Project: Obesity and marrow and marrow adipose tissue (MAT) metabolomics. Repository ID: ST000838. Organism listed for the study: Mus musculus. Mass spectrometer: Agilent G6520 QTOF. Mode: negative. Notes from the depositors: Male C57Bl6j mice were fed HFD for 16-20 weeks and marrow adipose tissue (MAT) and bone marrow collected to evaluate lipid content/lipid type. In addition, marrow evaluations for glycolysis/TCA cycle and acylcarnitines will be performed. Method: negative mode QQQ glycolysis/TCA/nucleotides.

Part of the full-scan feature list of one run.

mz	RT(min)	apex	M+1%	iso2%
132.920	6.95	9.1e2	-	-
1145.513	6.95	9.1e2	-	-
1083.253	6.95	8.1e2	-	-
1115.211	6.97	2.6e3	-	-
1174.163	6.97	1.7e3	-	-
588.576	6.97	1.7e3	-	-
1177.154	6.97	1.5e3	-	-
1087.551	6.97	1.4e3	-	-
708.487	6.97	1.2e3	-	-
937.329	6.97	1.2e3	-	-
770.443	6.97	1.1e3	-	-
623.545	6.97	1.1e3	-	-
978.287	6.97	1.0e3	-	-
1125.538	6.97	9.5e2	-	-
1094.205	6.97	8.7e2	-	-
1034.249	6.98	2.6e3	-	-
1061.236	6.98	1.7e3	-	-
1033.254	6.98	1.2e3	-	-
879.369	7.00	1.8e3	-	-
592.568	7.00	1.4e3	-	-
1112.208	7.00	1.3e3	-	-
849.394	7.00	1.0e3	-	-
450.666	7.00	1.0e3	-	-
821.411	7.02	2.8e3	-	-
976.292	7.02	2.0e3	-	-
1091.213	7.02	1.5e3	-	-
788.435	7.02	1.4e3	-	-
1105.552	7.02	1.3e3	-	-
1067.567	7.02	1.3e3	-	-
1106.219	7.02	1.2e3	-	-
1128.187	7.02	1.0e3	-	-
878.374	7.02	9.3e2	-	-
730.474	7.02	9.1e2	-	-
1082.234	7.02	8.7e2	-	-
1171.167	7.02	8.0e2	-	-
1186.146	7.02	8.0e2	-	-
566.584	7.03	3.0e3	-	-
651.526	7.03	2.9e3	-	-
909.348	7.03	2.5e3	-	-
938.327	7.03	2.4e3	-	-
